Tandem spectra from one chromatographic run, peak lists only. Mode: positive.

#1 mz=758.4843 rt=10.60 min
147.8887 58
149.0447 99
152.9758 64
164.9207 122
184.0735 999
191.1423 144
212.9562 69
212.9989 53
219.1742 149
221.0834 92
281.0499 234
283.2620 119
293.8601 70
299.0640 88
300.1289 60
341.0184 123
355.0716 82
359.0313 78
372.2016 53
415.0378 106
464.1982 60
487.2185 61
489.1674 61
505.2325 540
511.9367 55
529.1263 62
554.5632 69
709.1205 60

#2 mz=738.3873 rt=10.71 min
302.1306 63
465.4657 32
520.2350 157
547.2047 29
548.2910 847
549.3309 75
577.3934 41
623.0315 36
640.5671 34
653.2214 168
653.8948 98
655.6612 61
656.6931 49
657.3458 21
677.4204 50
678.3054 64
679.1255 60
680.2507 108
681.2225 32
693.9081 35
694.9987 29
695.6127 21
701.6885 36
703.3868 56
719.4618 56
720.4172 91
721.5319 77
738.3859 999

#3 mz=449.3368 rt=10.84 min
242.9831 271
277.0064 87
279.0929 140
289.9954 118
291.0580 156
304.1689 75
309.1259 96
351.2652 93
363.9918 103
365.0559 323
366.9936 395
375.1945 78
386.9141 103
388.7435 222
389.3839 435
391.1611 170
391.9522 104
393.1638 204
395.3559 120
401.2511 79
407.3435 93
411.4440 140
413.1573 277
416.9500 115
430.4119 210
431.2852 999
432.2697 274
433.1880 134

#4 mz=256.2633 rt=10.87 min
81.1083 363
83.0078 229
108.0670 95
109.1001 157
114.1078 102
116.0130 54
137.1421 401
141.0594 42
155.8772 84
158.1113 83
159.1423 64
163.1736 107
164.1014 292
167.0166 44
172.1177 55
189.9806 75
195.0821 100
196.0919 581
196.9169 434
198.1500 43
202.2458 210
210.2226 112
212.2450 124
214.1266 281
219.9724 159
221.1869 203
238.1820 999
239.1304 603

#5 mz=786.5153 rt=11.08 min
184.0662 28
219.1656 54
341.1711 27
350.0994 664
350.8348 28
431.2628 32
433.4169 45
484.3029 25
500.9496 32
502.2665 112
512.2379 37
566.9718 57
568.2652 999
629.4492 45
630.3745 38
668.8076 21
690.0320 29
701.3167 208
704.3194 58
723.5106 21
726.4180 110
727.8358 33
728.4828 136
730.3045 77
750.1275 26
759.6719 29
768.3537 85
769.5515 76

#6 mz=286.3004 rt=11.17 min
284.6855 999

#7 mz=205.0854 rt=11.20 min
107.0519 368
121.1015 999
124.0077 361
135.1166 727

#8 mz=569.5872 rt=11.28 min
284.2905 535
285.2849 999
286.2305 503
338.2938 25
339.3481 23
363.2986 29
476.4391 28
477.3718 98
551.4535 25

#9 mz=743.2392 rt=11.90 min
311.3484 196
355.1898 193
524.3978 360
564.3487 255
581.4711 161
621.1289 188
623.4363 365
624.7519 162
625.5720 196
626.4600 144
627.2148 153
657.3279 307
658.0364 491
658.8181 272
660.6019 293
661.3579 204
683.1405 760
683.9305 236
684.6569 541
685.4974 654
687.5447 155
699.3276 179
707.5329 240
710.4139 151
724.8773 474
725.5433 999
726.4302 209
734.2872 179

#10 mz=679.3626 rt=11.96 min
156.8689 25
199.2446 28
262.2812 24
336.0699 31
500.6111 25
507.3389 32
515.2450 21
560.4297 27
593.8353 30
595.1716 52
597.1279 25
607.3959 26
617.4526 24
619.3273 115
620.4891 114
621.3260 999
622.2901 170
623.2178 38
635.1091 45
635.9697 40
643.2573 42
644.3954 29
649.1699 32
659.4016 20
661.3849 177
662.4840 341
663.4208 68

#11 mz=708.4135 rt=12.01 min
277.3416 26
326.3303 21
333.0684 53
397.1517 35
539.6050 25
549.1116 23
553.2942 27
596.3008 21
621.3495 803
622.3552 999
623.0081 21
623.6726 37
625.4419 26
626.2642 39
629.3795 28
645.2759 33
648.4632 23
649.5168 38
664.9412 28
670.3499 55
690.6312 101
691.4703 38
700.9506 37

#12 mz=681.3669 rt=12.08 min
300.8897 29
475.2236 48
501.5019 38
518.4515 54
519.4593 32
556.6115 46
563.4428 40
566.3804 46
569.0433 37
621.2715 524
622.4052 999
623.3460 38
624.2272 26
625.1704 235
636.4482 25
639.2878 212
645.6628 28
646.4526 23
648.6290 22
663.4678 103
668.0789 22
671.5539 32
679.0309 21

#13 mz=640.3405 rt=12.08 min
177.0951 22
298.2032 27
369.2092 27
370.2000 47
388.2834 191
433.2180 317
434.2305 439
454.2117 43
481.3781 24
520.5353 28
528.1070 43
539.8889 24
550.2429 22
570.7830 35
578.1301 32
583.4938 83
584.3423 537
621.5599 64
623.4702 999
625.1994 87

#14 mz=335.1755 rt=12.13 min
193.0410 26
205.0993 52
213.1699 86
215.1154 90
223.0387 241
231.1797 23
243.1772 446
249.0488 35
271.2072 419
277.1750 81
279.0982 999
281.1214 85
305.1265 41

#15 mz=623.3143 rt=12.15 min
147.1167 44
148.1201 26
189.1639 15
190.1675 13
223.0513 8
239.0469 12
240.0493 10
244.9974 45
279.1151 8
280.1164 9
295.1093 19
296.1122 15
321.0282 19
322.0319 13
377.0910 34
378.0945 44
379.0963 10
433.1537 210
434.1567 325
435.1593 108
454.1242 9
510.1865 14
566.2502 16
623.3162 999

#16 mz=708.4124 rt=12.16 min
229.8221 37
290.1922 46
354.1707 69
385.2736 22
468.4861 30
490.2569 31
532.0396 75
550.3365 35
574.4302 23
581.5138 33
589.4576 44
602.9249 40
605.1730 140
621.2967 502
622.3308 999
623.7545 49
625.3171 133
636.8348 70
647.5146 51
650.5314 54
652.4949 26
662.3071 32
670.4730 80
671.3625 30
672.6609 23
689.5104 195
690.9147 48
691.6759 51

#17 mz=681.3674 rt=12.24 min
262.3277 404
263.2033 142
488.5091 102
501.5057 313
503.9031 137
518.5883 267
519.4271 113
529.5676 104
539.3253 103
565.0399 173
595.9832 636
598.4454 214
599.2357 279
618.4802 130
620.8134 304
621.4857 526
622.3254 911
623.2976 263
625.3232 139
635.4797 153
636.8742 159
643.2839 172
644.5764 142
652.4789 108
662.5421 230
663.5402 999
664.6082 257
673.0541 188

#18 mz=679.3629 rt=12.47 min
383.4177 25
421.3761 104
491.3841 38
509.0695 35
536.5057 32
538.9940 30
593.9717 115
594.6941 69
595.5750 22
597.0207 54
605.3151 44
618.5436 62
619.6594 147
621.3176 361
623.3328 48
643.3580 20
648.5198 35
651.5563 21
653.1603 22
654.1276 27
661.3099 448
662.5137 999
666.8856 40

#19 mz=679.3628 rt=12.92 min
265.1389 28
267.0681 65
267.8866 29
279.1588 33
309.2445 43
353.2659 37
528.9114 46
557.0563 28
559.5394 37
573.4851 26
574.4199 30
594.1262 167
594.9021 43
596.8912 41
597.7343 70
615.7032 39
618.7271 109
619.4367 138
620.6309 28
621.3998 150
623.3769 48
635.6126 33
643.2816 114
644.5414 36
660.6544 70
661.4652 999
662.4450 789
671.2933 26

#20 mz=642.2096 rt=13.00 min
119.1245 55
172.0466 51
223.0631 97
237.0797 459
266.9974 156
271.1618 56
281.0509 290
285.0083 177
295.8097 59
341.0168 223
341.3010 70
355.0699 999
359.0255 84
387.3216 55
400.9730 63
409.8004 61
605.2331 54
638.6699 60

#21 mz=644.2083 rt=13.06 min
159.1165 696
221.9955 748
271.9960 810
400.3493 999
405.8116 931
523.5692 760
547.5601 951

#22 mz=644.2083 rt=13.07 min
223.0423 111
224.0522 60
224.9231 35
355.0917 107
356.0643 56
357.0768 182
371.0411 120
372.0992 105
373.0362 283
445.1291 56
446.2028 50
447.1246 209
459.3471 66
520.5486 26
558.5835 24
559.5406 24
579.0733 67
583.4840 27
584.3986 28
586.0321 28
592.7855 26
593.8185 74
595.0172 999
608.4280 44
609.1894 205
625.5798 37
626.5178 116
627.5261 176

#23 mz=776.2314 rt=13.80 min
184.0233 70
223.0993 27
281.0198 135
296.9949 86
341.0176 65
355.0459 164
371.0785 305
389.0740 40
429.1155 266
445.0569 296
502.5687 88
503.1953 443
519.1847 123
673.0789 43
691.1785 80
694.2537 40
700.1810 27
715.6242 44
716.3467 67
718.1041 28
718.7289 41
732.1931 37
739.7973 85
741.0196 999
749.4236 30
757.5850 145
758.5933 251
759.3694 41

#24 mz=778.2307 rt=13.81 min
283.1464 63
354.9630 71
356.0855 63
357.2183 93
371.0580 155
372.1036 98
373.1464 112
429.1057 151
430.0834 148
431.0393 190
447.1675 116
503.0222 122
504.2338 125
505.1018 284
658.3334 115
674.5544 98
693.0746 158
696.4507 778
702.3607 64
718.5043 67
720.1260 158
734.1344 116
735.7538 54
741.9814 176
743.0619 999
759.6791 138
760.5724 285
761.5302 202

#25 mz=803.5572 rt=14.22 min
203.1084 94
204.2168 42
219.1521 999
220.1399 737
221.1535 199
562.3825 23
674.3381 22
729.3743 30
730.5359 122
784.6335 37
785.9647 294
786.5746 431

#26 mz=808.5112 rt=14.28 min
152.0069 144
153.0106 13
219.1746 82
220.1779 48
241.1567 81
242.1598 45
370.1739 325
371.1769 260
372.1795 49
588.3412 98
589.3446 255
590.3472 91
806.9339 7
807.0019 9
808.5144 999

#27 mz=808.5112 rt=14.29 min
241.2830 93
242.2754 47
370.2330 530
371.1830 374
372.1867 36
588.5901 614
589.3716 999
590.2391 207

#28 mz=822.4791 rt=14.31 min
184.1439 39
300.1365 25
386.2607 112
518.3077 119
548.3608 28
604.3414 999
605.3114 20
737.4868 66
762.6385 75
763.6426 63
764.5141 21
766.5378 360
786.2123 40
804.6224 63
805.7992 27

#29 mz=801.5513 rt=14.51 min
135.9377 56
184.0731 999
185.0768 157
190.8021 70
371.9979 54
408.4360 75
483.8651 61
500.4403 104
527.6203 64
588.4451 63
624.4422 119
714.1401 61
782.3309 64
801.5574 69

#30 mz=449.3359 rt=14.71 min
85.0512 414
86.1174 131
99.1286 244
100.1101 107
141.0672 999
142.0706 698
149.0798 131
167.0985 109
169.0562 62
243.1374 59
288.9509 263
290.1474 690
291.1443 657
297.2821 60
307.1642 159
308.1703 725
309.1096 797
359.4029 69
364.9997 70
377.4409 81
389.1866 57
390.8907 112
411.0419 72
413.1569 68
430.0789 67
431.1913 477
432.1056 94
433.0315 55

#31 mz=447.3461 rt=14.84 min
85.1179 441
86.0967 139
99.0851 261
141.1321 999
142.1140 508
148.9335 77
167.0706 49
168.0719 39
289.1004 510
290.1338 703
307.2037 409
308.2213 652
362.9174 25
388.0940 20
429.5235 23
430.4044 60

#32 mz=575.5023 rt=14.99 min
121.0765 83
123.0592 109
133.0591 91
135.1186 118
137.0892 110
145.0850 61
147.0847 96
149.1126 148
151.1960 76
161.0770 139
163.1363 192
165.1850 65
175.1323 168
177.1207 119
189.1620 113
221.2359 113
235.1279 55
239.1943 583
245.2193 232
249.1734 74
263.2243 999
301.2323 92
313.3299 113
319.2451 963
335.3470 64
501.4291 275
519.4520 125
557.4753 54

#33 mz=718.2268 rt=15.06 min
223.0593 35
281.0992 42
283.0616 35
297.0311 52
299.1376 45
355.0764 94
356.0615 62
357.1037 139
371.0963 105
372.0975 69
373.0639 140
429.0817 279
430.1268 250
431.0660 608
445.1116 130
446.1174 111
447.1130 296
521.1870 67
633.1093 20
653.2350 97
666.9697 27
667.5841 30
669.0457 999
682.5625 72
683.2359 549
700.5895 22

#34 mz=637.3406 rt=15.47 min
225.0680 10
243.0186 13
255.0786 23
281.1305 51
293.1306 11
297.1255 12
311.1413 105
312.1444 10
315.1362 9
319.0498 9
337.1931 62
353.1882 17
367.2039 162
368.2071 20
375.1127 64
385.2142 44
417.1596 12
431.1750 397
432.1787 52
449.1317 17
637.3430 999

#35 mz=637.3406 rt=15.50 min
281.2252 33
297.1205 21
311.1581 44
319.0537 22
337.2178 41
353.1975 49
367.2276 115
375.0891 410
385.2183 45
417.1553 40
431.1822 999
431.8831 23
581.2664 50

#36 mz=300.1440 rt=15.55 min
118.1285 132
137.0829 158
149.1338 88
168.1607 175
173.0620 176
177.0900 145
179.0891 112
181.2266 100
195.1295 86
199.0657 477
207.0897 168
215.2263 329
216.1681 148
227.0616 93
229.2907 137
236.1172 145
239.1798 433
240.2005 633
242.2042 221
258.1548 921
262.0870 92
263.2087 294
270.3069 97
279.1740 427
281.2211 672
282.2513 999
283.2513 829
292.2307 157

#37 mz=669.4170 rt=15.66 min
222.7868 30
369.3408 25
377.8959 22
477.3282 22
481.5438 33
530.1113 27
544.4359 30
551.5152 27
571.5404 23
583.9581 26
584.9797 45
587.4460 62
597.2145 21
604.2343 31
608.9740 110
609.7776 106
611.3051 999
613.2982 41
633.5743 42
639.2064 38
641.6436 22
650.8911 58
651.6514 210
652.4366 124
660.6103 39

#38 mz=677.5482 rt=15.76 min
124.9997 22
184.0733 999
185.0768 269
186.0775 114

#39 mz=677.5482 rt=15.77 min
184.0554 999
184.9928 205
185.9759 25
658.5132 114
659.5742 28

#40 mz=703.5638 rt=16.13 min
184.1146 999
184.9827 202
186.0106 33
684.5913 126
685.5886 43

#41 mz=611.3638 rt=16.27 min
443.1776 156
444.1808 45
499.2398 999
500.2432 353
555.3030 248
556.3055 103

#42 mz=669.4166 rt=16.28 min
544.4650 47
545.5378 30
555.3496 20
611.3853 999
612.3505 91
613.1598 25

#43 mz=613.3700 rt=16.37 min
444.1797 70
445.1830 105
499.2386 46
500.2426 464
501.2457 999
556.3057 48
557.3087 257
613.3726 26

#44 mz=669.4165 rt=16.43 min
325.1377 43
421.3299 36
441.1549 24
544.5013 32
545.3750 21
555.4714 25
587.5208 59
595.6219 50
610.7636 64
611.4197 999
629.0383 25
651.7401 182
652.8903 55

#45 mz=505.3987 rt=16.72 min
222.2452 26
252.0981 59
277.3078 60
283.0552 79
285.9585 58
349.1432 25
387.3041 39
392.8278 51
402.1246 34
421.1615 27
424.1187 33
431.2730 51
434.3326 47
443.4334 69
445.4375 107
446.3501 56
447.3755 82
449.3080 32
451.3805 36
462.0571 26
463.0512 32
469.5335 49
470.3284 52
483.2818 27
486.4874 102
487.5015 428
497.0549 999
502.1209 25

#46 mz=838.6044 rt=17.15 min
478.3469 50
502.3569 31
524.3272 86
653.5202 162
655.4626 89
777.9390 33
778.6617 159
779.4710 170
780.5096 999
781.1616 31
802.5907 167
803.6026 73
804.5499 24
820.4842 21

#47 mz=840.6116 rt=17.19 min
90.9465 26
95.9498 23
125.0000 41
146.9816 211
184.0733 999
193.2329 24
227.1995 54
237.8302 26
282.0436 39
313.2697 48
320.3767 26
347.7440 26
354.9410 24
363.3994 24
419.7395 28
454.5036 24
478.3279 130
524.3121 173
525.3181 35
597.4839 73
606.2717 23
619.4685 242
622.2781 40
635.5054 62
657.4847 295
743.4670 60
759.4248 38
818.5071 64

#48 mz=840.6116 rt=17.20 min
184.0589 52
227.2632 24
478.3946 33
524.3221 138
525.4639 32
584.2906 30
603.7310 32
627.5728 191
654.7964 26
655.7023 97
657.4380 149
757.5452 24
769.6604 31
778.6185 42
779.7059 30
780.6375 206
781.5196 980
782.5793 300
793.6271 20
797.6893 21
802.5938 999
803.6918 248
804.7072 38
822.7185 38

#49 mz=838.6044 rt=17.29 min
146.9817 755
147.9853 46
184.0728 144
236.0293 124
266.0634 58
277.1253 46
354.7767 47
419.2581 47
476.3125 47
478.3282 187
500.3152 81
502.3333 137
524.3119 208
528.3454 80
573.4881 243
574.4859 46
575.4903 68
595.4693 999
596.4732 99
597.4750 193
619.4738 75
625.5162 73
653.5546 83
655.4373 49
719.4607 522
721.4667 160
778.5355 421
780.5444 126

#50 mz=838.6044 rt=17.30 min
236.0771 23
478.4519 26
502.3370 43
524.3024 57
584.3026 21
653.5915 412
655.4351 52
719.4634 20
723.5058 34
753.6196 45
761.4362 22
775.6229 41
778.5527 999
779.4524 132
780.5591 480
786.6379 35
802.5515 92
803.6077 52
820.6620 23
838.6037 119

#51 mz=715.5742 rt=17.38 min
184.0190 999
573.5754 35
574.4960 219
697.5443 132

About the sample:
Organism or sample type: Homo sapiens
Study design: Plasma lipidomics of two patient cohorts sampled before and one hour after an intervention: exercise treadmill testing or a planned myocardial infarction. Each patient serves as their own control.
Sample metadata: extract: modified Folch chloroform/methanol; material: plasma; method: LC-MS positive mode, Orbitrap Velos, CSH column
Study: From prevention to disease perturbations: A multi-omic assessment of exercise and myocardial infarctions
